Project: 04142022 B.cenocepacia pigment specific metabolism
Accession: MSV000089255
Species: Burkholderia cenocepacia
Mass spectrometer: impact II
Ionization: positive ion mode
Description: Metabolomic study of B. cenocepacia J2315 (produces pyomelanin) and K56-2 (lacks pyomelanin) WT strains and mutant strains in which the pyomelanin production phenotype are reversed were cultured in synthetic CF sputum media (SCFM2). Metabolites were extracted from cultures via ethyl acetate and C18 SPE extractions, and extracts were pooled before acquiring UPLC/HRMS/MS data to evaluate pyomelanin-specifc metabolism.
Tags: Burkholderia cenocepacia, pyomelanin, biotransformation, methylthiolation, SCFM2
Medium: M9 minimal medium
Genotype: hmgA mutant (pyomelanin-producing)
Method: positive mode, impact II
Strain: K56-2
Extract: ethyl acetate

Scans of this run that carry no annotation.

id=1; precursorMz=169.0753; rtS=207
[115.055] 194
[169.076] 1000

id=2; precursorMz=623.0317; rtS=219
[125.991] 92
[267.941] 79
[269.936] 144
[287.947] 83
[289.942] 119
[290.926] 91
[291.939] 92
[311.946] 84
[329.957] 83
[331.954] 240
[333.948] 104
[351.960] 181
[352.943] 62
[353.956] 105
[373.964] 71
[391.976] 60
[393.971] 351
[395.965] 77
[413.978] 264
[415.972] 183
[455.988] 260
[457.985] 67
[475.995] 271
[477.989] 424
[540.006] 772
[541.009] 86
[558.016] 333
[623.031] 1000

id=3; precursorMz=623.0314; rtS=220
[125.992] 176
[267.941] 95
[269.937] 186
[274.932] 115
[287.946] 128
[289.943] 246
[290.926] 107
[291.939] 130
[309.953] 119
[311.948] 123
[329.959] 122
[331.954] 338
[333.951] 115
[351.960] 239
[353.957] 110
[373.965] 113
[393.971] 552
[395.967] 105
[413.979] 345
[415.973] 272
[455.989] 359
[457.983] 111
[475.996] 355
[477.990] 541
[540.007] 901
[541.008] 135
[558.018] 370
[623.031] 1000

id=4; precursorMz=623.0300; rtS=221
[125.991] 132
[186.963] 71
[267.941] 79
[269.936] 104
[289.943] 147
[290.928] 119
[291.938] 92
[309.951] 72
[311.947] 81
[329.956] 85
[331.954] 211
[333.949] 74
[351.959] 194
[352.944] 67
[353.956] 102
[371.968] 67
[373.965] 97
[393.971] 418
[395.969] 78
[413.978] 249
[415.973] 218
[455.988] 296
[475.993] 300
[477.989] 474
[540.006] 741
[541.008] 97
[558.017] 314
[623.033] 1000

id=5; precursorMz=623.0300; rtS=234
[125.991] 103
[267.942] 76
[269.935] 127
[287.947] 68
[289.944] 130
[290.927] 72
[291.939] 84
[309.951] 66
[311.948] 81
[329.957] 66
[331.954] 210
[333.951] 64
[351.960] 151
[352.946] 63
[353.958] 110
[373.965] 96
[393.971] 412
[395.969] 68
[413.977] 256
[415.973] 199
[455.988] 270
[457.984] 100
[475.996] 285
[477.989] 432
[540.007] 787
[541.008] 85
[558.019] 251
[623.031] 1000

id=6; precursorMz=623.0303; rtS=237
[125.992] 134
[186.965] 59
[267.941] 91
[269.937] 164
[287.948] 79
[289.943] 179
[290.927] 82
[291.939] 124
[311.947] 58
[329.959] 69
[331.954] 260
[333.950] 117
[351.960] 190
[352.945] 75
[353.955] 103
[393.971] 430
[395.964] 75
[413.976] 250
[415.973] 262
[455.986] 257
[457.984] 78
[475.994] 358
[477.989] 474
[540.008] 787
[541.011] 103
[558.017] 315
[623.032] 1000

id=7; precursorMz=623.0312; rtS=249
[125.991] 80
[248.980] 76
[269.937] 94
[274.932] 94
[287.947] 76
[289.944] 131
[290.929] 86
[291.938] 108
[331.953] 218
[333.950] 81
[349.964] 68
[351.960] 118
[353.957] 109
[371.968] 67
[373.965] 85
[393.971] 453
[395.966] 81
[413.977] 260
[415.972] 156
[416.957] 71
[455.986] 215
[457.984] 104
[475.994] 285
[477.990] 398
[540.005] 759
[541.007] 106
[558.017] 300
[623.031] 1000

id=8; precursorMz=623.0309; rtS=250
[248.978] 56
[267.940] 58
[269.936] 105
[274.935] 68
[287.948] 60
[289.942] 122
[290.926] 67
[291.938] 107
[309.951] 59
[311.948] 83
[329.958] 56
[331.953] 223
[333.949] 67
[351.961] 150
[353.956] 70
[373.965] 85
[393.971] 396
[395.966] 70
[413.977] 218
[415.972] 190
[455.987] 276
[457.983] 58
[475.994] 299
[477.989] 402
[540.006] 655
[541.008] 73
[558.017] 251
[623.031] 1000

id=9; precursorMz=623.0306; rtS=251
[125.992] 103
[267.941] 75
[269.935] 148
[274.931] 76
[287.947] 74
[289.944] 133
[290.928] 99
[291.939] 93
[311.949] 73
[329.958] 89
[331.954] 207
[333.952] 68
[349.964] 86
[351.960] 147
[352.944] 70
[353.956] 99
[373.965] 85
[393.970] 376
[413.976] 257
[415.974] 185
[455.990] 250
[457.983] 86
[475.994] 327
[477.989] 392
[540.007] 738
[541.006] 80
[558.017] 292
[623.032] 1000

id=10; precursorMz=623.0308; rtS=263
[125.991] 89
[186.962] 64
[269.938] 129
[274.933] 79
[287.946] 69
[289.944] 141
[290.927] 144
[291.939] 137
[309.952] 72
[311.949] 92
[329.958] 64
[331.953] 268
[351.961] 215
[353.957] 103
[373.965] 63
[393.970] 447
[413.978] 312
[415.972] 260
[455.987] 354
[457.985] 98
[475.995] 395
[477.990] 490
[540.008] 810
[541.008] 99
[558.018] 289
[623.031] 1000

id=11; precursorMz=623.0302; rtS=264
[125.992] 112
[227.926] 61
[269.937] 135
[274.932] 67
[289.943] 141
[290.927] 108
[291.939] 86
[311.949] 86
[329.957] 82
[331.954] 268
[333.950] 85
[349.963] 66
[351.960] 177
[352.944] 63
[353.956] 104
[373.966] 78
[393.970] 403
[395.965] 67
[413.977] 287
[415.974] 235
[455.987] 264
[457.983] 93
[475.994] 326
[477.990] 479
[540.007] 785
[541.012] 109
[558.019] 274
[623.033] 1000

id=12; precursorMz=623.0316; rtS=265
[125.991] 90
[269.937] 154
[274.931] 59
[287.947] 90
[289.942] 158
[290.929] 108
[291.938] 120
[309.952] 85
[311.948] 84
[329.957] 82
[331.954] 223
[333.948] 106
[349.964] 64
[351.960] 129
[352.942] 70
[373.965] 105
[393.970] 370
[395.965] 73
[413.978] 230
[415.972] 194
[455.987] 273
[475.994] 338
[477.990] 441
[540.006] 842
[541.008] 98
[558.018] 313
[623.032] 1000

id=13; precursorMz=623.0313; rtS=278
[125.991] 84
[186.962] 61
[229.921] 68
[269.937] 104
[274.931] 65
[287.948] 68
[289.943] 150
[290.927] 88
[291.939] 91
[311.948] 87
[329.959] 83
[331.955] 176
[333.948] 64
[351.961] 173
[353.956] 101
[373.963] 68
[393.970] 329
[395.968] 71
[413.975] 220
[415.972] 180
[455.988] 239
[457.986] 71
[475.996] 291
[477.989] 352
[540.006] 715
[541.009] 80
[558.016] 287
[623.031] 1000

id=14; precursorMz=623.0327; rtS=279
[125.992] 107
[186.963] 78
[267.941] 79
[269.936] 112
[274.933] 71
[287.948] 71
[289.944] 162
[291.940] 98
[309.951] 93
[311.951] 81
[329.958] 80
[331.953] 257
[333.950] 89
[351.960] 237
[353.956] 89
[373.964] 103
[393.971] 412
[395.967] 89
[413.978] 269
[415.973] 234
[455.989] 305
[457.981] 99
[475.995] 332
[477.989] 461
[540.007] 884
[541.010] 101
[558.016] 337
[623.032] 1000

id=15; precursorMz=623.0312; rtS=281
[125.991] 109
[267.940] 96
[269.936] 118
[274.932] 68
[287.947] 66
[289.943] 168
[290.927] 132
[291.938] 92
[311.947] 98
[329.958] 73
[331.954] 234
[333.951] 64
[349.964] 64
[351.960] 185
[353.956] 101
[373.963] 79
[393.972] 394
[395.967] 73
[413.977] 220
[415.972] 229
[455.989] 300
[457.984] 85
[475.994] 278
[477.989] 471
[540.007] 790
[541.011] 94
[558.017] 251
[623.031] 1000

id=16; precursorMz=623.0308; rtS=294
[125.992] 125
[186.965] 62
[248.981] 62
[269.938] 131
[274.933] 64
[289.942] 162
[290.928] 133
[291.938] 108
[331.954] 188
[333.950] 98
[349.964] 88
[351.961] 179
[353.958] 148
[373.965] 77
[393.971] 446
[413.977] 294
[415.974] 244
[455.987] 283
[457.985] 86
[475.996] 359
[477.990] 508
[540.007] 911
[541.008] 109
[558.017] 275
[623.032] 1000

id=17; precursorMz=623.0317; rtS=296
[125.992] 113
[267.941] 79
[269.936] 110
[287.949] 60
[289.943] 187
[290.928] 105
[291.940] 81
[311.947] 61
[329.959] 85
[331.953] 246
[333.947] 102
[349.964] 74
[351.959] 175
[353.957] 74
[373.966] 90
[391.976] 86
[393.970] 442
[395.966] 87
[413.976] 234
[415.974] 258
[455.988] 272
[457.984] 76
[475.995] 306
[477.990] 535
[540.007] 882
[541.009] 98
[558.016] 309
[623.033] 1000

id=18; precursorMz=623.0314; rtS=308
[125.991] 106
[186.963] 63
[248.980] 66
[269.937] 83
[274.931] 67
[287.947] 83
[289.943] 170
[290.927] 95
[291.939] 91
[309.951] 65
[311.947] 70
[331.953] 262
[333.950] 75
[351.961] 149
[353.958] 82
[391.973] 63
[393.970] 387
[395.967] 90
[413.976] 273
[415.972] 222
[455.987] 337
[457.981] 79
[475.995] 293
[477.990] 436
[540.006] 775
[541.009] 87
[558.018] 288
[623.032] 1000

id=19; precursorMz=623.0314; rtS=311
[125.991] 101
[186.964] 62
[269.939] 138
[274.932] 69
[287.949] 66
[289.942] 140
[290.928] 95
[291.939] 119
[311.946] 70
[329.960] 80
[331.954] 247
[333.950] 68
[351.961] 134
[353.956] 123
[373.964] 74
[391.974] 65
[393.971] 402
[395.969] 75
[413.976] 243
[415.974] 177
[455.988] 298
[457.984] 92
[475.994] 306
[477.989] 426
[540.007] 720
[541.007] 97
[558.018] 296
[623.032] 1000

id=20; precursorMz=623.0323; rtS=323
[125.992] 88
[186.964] 62
[248.979] 79
[269.937] 121
[289.944] 157
[290.928] 109
[291.940] 93
[292.924] 67
[311.947] 65
[329.960] 62
[331.954] 250
[333.948] 72
[351.961] 152
[352.946] 77
[353.956] 73
[373.966] 67
[393.971] 448
[395.965] 77
[411.982] 68
[413.977] 264
[415.972] 196
[455.989] 234
[475.994] 258
[477.990] 458
[540.006] 712
[541.010] 94
[558.016] 264
[623.031] 1000

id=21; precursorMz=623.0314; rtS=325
[125.991] 146
[186.963] 65
[269.937] 131
[274.931] 71
[289.943] 210
[290.928] 135
[291.938] 143
[292.923] 66
[309.952] 74
[311.949] 90
[329.958] 94
[331.954] 289
[333.950] 103
[349.964] 72
[351.960] 205
[353.956] 117
[373.963] 111
[393.970] 485
[413.976] 278
[415.972] 208
[455.988] 323
[457.979] 93
[475.994] 319
[477.989] 434
[540.007] 884
[541.007] 121
[558.018] 333
[623.032] 1000

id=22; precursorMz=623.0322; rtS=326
[125.992] 115
[267.941] 109
[269.937] 110
[274.933] 71
[287.947] 73
[289.943] 172
[290.927] 102
[291.940] 98
[311.948] 82
[329.958] 76
[331.953] 266
[333.948] 95
[351.961] 195
[352.945] 90
[353.957] 81
[373.968] 88
[393.971] 476
[395.965] 91
[413.977] 271
[415.972] 262
[455.988] 317
[457.984] 79
[475.995] 331
[477.991] 438
[540.006] 871
[541.007] 114
[558.018] 286
[623.032] 1000

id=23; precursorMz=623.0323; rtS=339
[125.991] 104
[168.003] 49
[186.965] 58
[267.942] 72
[269.937] 145
[274.933] 55
[289.944] 130
[290.929] 81
[291.940] 91
[309.951] 68
[329.959] 64
[331.954] 262
[351.959] 165
[352.946] 94
[353.956] 89
[373.965] 70
[393.971] 358
[395.969] 51
[413.976] 207
[415.973] 205
[455.990] 233
[457.985] 79
[475.993] 281
[477.991] 381
[540.007] 715
[541.011] 87
[558.018] 274
[623.032] 1000

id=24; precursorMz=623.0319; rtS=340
[125.991] 98
[168.002] 53
[267.942] 71
[269.937] 104
[274.934] 70
[287.947] 82
[289.945] 174
[290.929] 104
[291.938] 105
[331.955] 222
[333.950] 85
[351.961] 195
[352.944] 70
[353.956] 121
[373.965] 81
[391.975] 77
[393.970] 402
[395.970] 88
[413.977] 230
[415.973] 180
[455.987] 297
[457.983] 82
[475.993] 272
[477.990] 449
[540.006] 758
[541.007] 94
[558.017] 294
[623.032] 1000

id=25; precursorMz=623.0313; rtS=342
[125.992] 106
[186.964] 63
[227.926] 61
[269.938] 105
[274.933] 65
[287.948] 83
[289.944] 168
[290.927] 110
[291.937] 75
[309.951] 64
[329.959] 69
[331.953] 285
[351.959] 218
[353.958] 79
[393.972] 347
[413.978] 232
[415.973] 172
[455.988] 290
[457.985] 69
[475.994] 370
[477.990] 430
[540.006] 778
[541.011] 84
[558.019] 298
[623.033] 1000

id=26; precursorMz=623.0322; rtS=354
[125.992] 114
[269.938] 96
[274.934] 83
[289.943] 140
[290.927] 103
[291.937] 104
[311.194] 100
[311.948] 86
[329.956] 83
[331.954] 262
[349.965] 71
[351.961] 175
[393.972] 347
[413.978] 194
[415.972] 184
[455.986] 282
[457.983] 94
[475.995] 270
[477.989] 389
[540.008] 759
[558.019] 262
[623.032] 1000

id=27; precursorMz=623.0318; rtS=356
[125.992] 106
[269.939] 95
[287.948] 69
[289.944] 198
[290.926] 138
[291.940] 104
[311.194] 95
[331.955] 254
[333.951] 92
[351.961] 153
[353.958] 108
[393.972] 352
[395.966] 92
[413.978] 222
[415.974] 196
[455.986] 268
[457.986] 76
[475.994] 268
[477.991] 440
[540.006] 779
[558.018] 274
[623.033] 1000

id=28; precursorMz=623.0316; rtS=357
[125.992] 76
[267.940] 74
[269.938] 95
[274.934] 80
[287.948] 91
[289.943] 169
[290.928] 116
[291.939] 85
[309.953] 66
[311.196] 85
[329.957] 97
[331.954] 202
[351.962] 168
[353.957] 121
[373.964] 71
[393.971] 411
[413.976] 239
[415.973] 182
[455.986] 309
[457.984] 81
[475.996] 336
[477.989] 378
[540.007] 725
[541.008] 72
[558.018] 250
[623.031] 1000

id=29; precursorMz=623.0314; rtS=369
[125.991] 81
[229.922] 63
[267.943] 61
[269.937] 125
[274.931] 91
[287.948] 86
[289.943] 165
[290.928] 86
[291.938] 93
[309.954] 82
[311.948] 79
[329.958] 59
[331.952] 201
[351.960] 191
[353.955] 87
[391.975] 52
[393.971] 337
[395.968] 73
[413.979] 211
[415.973] 162
[455.987] 244
[457.984] 90
[475.993] 271
[477.990] 429
[540.007] 704
[541.010] 113
[558.018] 289
[623.032] 1000

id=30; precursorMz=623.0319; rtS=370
[125.991] 99
[186.962] 75
[267.942] 65
[269.937] 125
[289.944] 167
[290.927] 99
[291.939] 88
[292.923] 67
[311.947] 82
[329.958] 88
[331.954] 233
[333.949] 93
[349.963] 62
[351.960] 160
[353.956] 91
[373.961] 73
[393.971] 393
[395.968] 92
[413.977] 231
[415.972] 231
[455.986] 228
[457.984] 87
[475.994] 305
[477.991] 419
[540.007] 731
[541.011] 89
[558.017] 289
[623.032] 1000

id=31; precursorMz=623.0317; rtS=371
[125.991] 93
[269.937] 86
[274.931] 65
[287.948] 63
[289.943] 196
[290.929] 88
[291.939] 70
[309.954] 68
[311.948] 91
[329.959] 79
[331.954] 218
[333.950] 68
[351.960] 172
[352.945] 72
[353.956] 76
[373.965] 83
[393.971] 363
[395.966] 90
[413.977] 232
[415.972] 230
[455.989] 245
[457.985] 62
[475.994] 301
[477.989] 365
[540.007] 732
[541.010] 89
[558.017] 328
[623.032] 1000

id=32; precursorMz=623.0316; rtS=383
[125.991] 88
[267.942] 72
[269.938] 146
[274.934] 81
[287.947] 83
[289.943] 147
[290.926] 100
[291.940] 58
[309.950] 68
[311.948] 90
[329.959] 89
[331.955] 248
[333.949] 102
[351.960] 190
[353.955] 105
[373.964] 100
[393.971] 376
[395.969] 75
[413.977] 255
[415.973] 201
[455.988] 273
[457.983] 92
[475.994] 355
[477.990] 514
[540.007] 806
[541.009] 107
[558.017] 294
[623.032] 1000

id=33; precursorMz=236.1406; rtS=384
[74.060] 40
[81.070] 40
[85.065] 40
[86.060] 22
[96.021] 54
[123.117] 46
[124.112] 60
[136.052] 526
[137.055] 30
[138.049] 111
[142.123] 1000
[143.126] 68
[180.077] 22
[236.142] 563

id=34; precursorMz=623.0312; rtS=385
[125.992] 89
[186.964] 56
[267.942] 69
[269.939] 98
[287.946] 89
[289.944] 180
[290.927] 81
[291.939] 83
[309.952] 62
[311.948] 71
[329.958] 81
[331.954] 271
[333.950] 86
[351.962] 108
[353.957] 67
[373.965] 69
[393.971] 350
[395.967] 77
[413.979] 255
[415.973] 158
[455.988] 293
[457.985] 78
[475.995] 266
[477.992] 386
[540.008] 753
[541.010] 80
[558.018] 294
[623.032] 1000

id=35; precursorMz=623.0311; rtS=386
[125.992] 86
[186.964] 69
[227.926] 64
[269.937] 131
[274.932] 86
[289.944] 137
[290.928] 114
[291.939] 84
[311.948] 77
[329.959] 74
[331.954] 266
[333.951] 84
[349.965] 59
[351.961] 206
[353.958] 89
[373.965] 104
[391.975] 69
[393.972] 383
[395.968] 80
[413.978] 232
[415.972] 220
[455.989] 245
[475.994] 272
[477.989] 417
[540.007] 710
[541.008] 98
[558.016] 272
[623.031] 1000

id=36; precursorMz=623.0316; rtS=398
[125.991] 117
[168.003] 69
[186.962] 75
[269.937] 125
[289.944] 178
[290.927] 105
[291.939] 97
[309.951] 100
[311.948] 84
[329.959] 77
[331.954] 236
[333.950] 92
[349.963] 76
[351.961] 213
[353.956] 98
[373.965] 84
[393.970] 397
[413.977] 281
[415.973] 201
[416.959] 87
[455.987] 283
[457.984] 83
[475.994] 349
[477.989] 438
[540.006] 806
[541.008] 92
[558.019] 292
[623.031] 1000

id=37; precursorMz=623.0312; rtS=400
[125.991] 83
[267.942] 88
[269.937] 139
[287.949] 93
[289.943] 146
[290.928] 117
[291.939] 124
[292.924] 64
[309.953] 77
[311.947] 88
[329.959] 70
[331.954] 223
[333.949] 86
[351.960] 185
[353.956] 93
[373.964] 75
[393.972] 473
[395.968] 84
[413.977] 253
[415.973] 245
[455.988] 263
[457.983] 79
[475.994] 375
[477.990] 442
[540.007] 792
[541.010] 86
[558.018] 308
[623.030] 1000

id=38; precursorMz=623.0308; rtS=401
[125.991] 108
[267.941] 78
[269.937] 123
[287.947] 79
[289.944] 167
[290.927] 96
[291.939] 113
[311.948] 80
[329.958] 110
[331.955] 267
[333.951] 106
[349.965] 77
[351.961] 199
[352.944] 79
[353.956] 104
[373.965] 73
[393.971] 440
[395.966] 84
[413.976] 272
[415.974] 187
[455.989] 267
[457.982] 86
[475.994] 281
[477.990] 446
[540.007] 853
[541.010] 103
[558.016] 208
[623.031] 1000

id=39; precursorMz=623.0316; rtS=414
[125.992] 131
[248.979] 59
[269.935] 131
[274.931] 59
[289.943] 163
[290.929] 104
[291.938] 124
[309.950] 95
[331.954] 224
[333.950] 86
[351.958] 163
[353.955] 102
[373.968] 81
[393.971] 343
[395.970] 93
[413.976] 269
[415.973] 232
[455.986] 238
[457.985] 81
[475.994] 293
[477.989] 400
[540.006] 833
[541.008] 123
[558.017] 346
[623.031] 1000

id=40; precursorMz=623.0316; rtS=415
[125.991] 86
[186.964] 68
[269.937] 90
[289.944] 161
[290.927] 66
[291.939] 67
[292.923] 64
[309.951] 58
[311.949] 81
[329.958] 68
[331.954] 231
[333.949] 73
[351.959] 141
[353.956] 85
[371.968] 60
[373.965] 72
[393.972] 328
[395.967] 75
[413.977] 276
[415.973] 197
[455.988] 226
[457.982] 103
[475.994] 312
[477.990] 369
[540.007] 775
[541.008] 83
[558.018] 283
[623.031] 1000

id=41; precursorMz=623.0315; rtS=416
[125.992] 178
[186.964] 70
[227.926] 66
[247.933] 73
[269.937] 147
[274.934] 97
[289.942] 197
[290.926] 102
[291.939] 113
[329.957] 94
[331.954] 254
[333.950] 85
[351.961] 207
[353.956] 101
[373.965] 68
[393.971] 449
[395.969] 71
[413.978] 280
[415.973] 242
[416.958] 72
[455.986] 298
[457.982] 88
[475.994] 327
[477.990] 516
[540.007] 911
[541.009] 114
[558.017] 287
[623.032] 1000

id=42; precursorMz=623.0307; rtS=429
[125.991] 178
[248.980] 106
[267.941] 107
[269.937] 206
[274.932] 117
[289.943] 250
[290.928] 145
[291.939] 142
[311.947] 111
[329.958] 103
[331.954] 333
[333.951] 109
[351.960] 231
[352.947] 119
[353.957] 103
[373.966] 116
[393.972] 490
[395.966] 89
[413.978] 338
[415.973] 235
[455.989] 369
[457.985] 125
[475.995] 435
[477.991] 575
[540.007] 934
[541.007] 125
[558.018] 387
[623.031] 1000

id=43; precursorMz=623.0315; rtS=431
[125.991] 141
[186.963] 91
[269.937] 110
[274.933] 118
[287.947] 120
[289.943] 206
[290.928] 142
[291.939] 123
[309.951] 113
[311.947] 93
[329.958] 88
[331.954] 331
[333.949] 130
[349.964] 81
[351.960] 240
[353.957] 128
[393.971] 565
[395.966] 82
[413.978] 364
[415.972] 278
[455.988] 316
[457.983] 106
[475.996] 351
[477.989] 544
[540.007] 861
[541.007] 92
[558.017] 357
[623.031] 1000

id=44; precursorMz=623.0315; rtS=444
[125.991] 79
[269.937] 112
[274.930] 62
[287.946] 81
[289.941] 129
[290.927] 92
[291.939] 127
[309.952] 78
[311.946] 97
[331.954] 290
[333.949] 110
[351.961] 158
[353.955] 75
[373.966] 87
[393.971] 376
[395.966] 73
[413.977] 234
[415.972] 202
[455.988] 263
[457.984] 67
[475.994] 320
[477.990] 415
[540.006] 757
[541.007] 78
[558.018] 272
[623.030] 1000

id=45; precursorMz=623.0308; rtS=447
[125.992] 120
[168.002] 78
[267.940] 79
[269.938] 185
[287.948] 121
[289.943] 154
[290.926] 113
[291.938] 93
[311.950] 77
[329.959] 92
[331.953] 280
[333.949] 101
[351.960] 222
[352.944] 87
[353.957] 112
[373.965] 88
[393.970] 438
[395.967] 85
[413.977] 261
[415.972] 245
[455.987] 287
[457.984] 99
[475.994] 330
[477.990] 534
[540.006] 934
[541.009] 107
[558.017] 275
[623.031] 1000

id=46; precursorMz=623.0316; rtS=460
[125.990] 98
[269.938] 120
[289.943] 185
[291.938] 89
[309.952] 92
[331.955] 195
[333.950] 88
[351.961] 171
[393.970] 416
[413.977] 230
[415.973] 152
[455.989] 304
[457.983] 114
[475.994] 293
[477.989] 418
[540.007] 757
[558.016] 252
[623.032] 1000

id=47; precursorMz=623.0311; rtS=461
[125.991] 121
[186.964] 78
[269.937] 113
[287.947] 75
[289.944] 190
[290.927] 101
[291.938] 81
[309.952] 97
[329.956] 74
[331.953] 230
[333.949] 107
[351.958] 162
[353.955] 101
[373.964] 80
[393.971] 448
[413.977] 219
[415.972] 245
[455.988] 279
[457.985] 92
[475.994] 332
[477.989] 455
[540.006] 837
[541.009] 129
[558.016] 272
[623.031] 1000

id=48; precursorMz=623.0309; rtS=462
[125.991] 121
[269.936] 159
[274.932] 85
[289.942] 166
[290.927] 129
[291.939] 94
[329.958] 91
[331.953] 217
[333.949] 101
[351.960] 265
[373.965] 90
[393.970] 457
[413.977] 234
[415.973] 185
[455.987] 313
[457.985] 95
[475.996] 296
[477.990] 446
[540.006] 784
[541.007] 125
[558.015] 298
[623.031] 1000

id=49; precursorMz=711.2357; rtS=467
[119.044] 47
[149.023] 29
[267.060] 1000
[268.064] 122
[489.148] 108

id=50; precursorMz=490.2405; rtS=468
[149.024] 43
[245.078] 130
[266.172] 48
[267.060] 190
[268.152] 1000
[269.156] 129

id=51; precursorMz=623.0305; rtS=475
[125.991] 95
[269.936] 135
[287.947] 66
[289.943] 156
[290.927] 118
[291.939] 100
[311.948] 85
[329.961] 83
[331.955] 284
[333.949] 81
[351.960] 174
[353.955] 111
[393.970] 409
[413.977] 285
[415.971] 183
[455.988] 328
[457.984] 105
[475.994] 320
[477.991] 451
[540.007] 779
[558.017] 326
[623.031] 1000
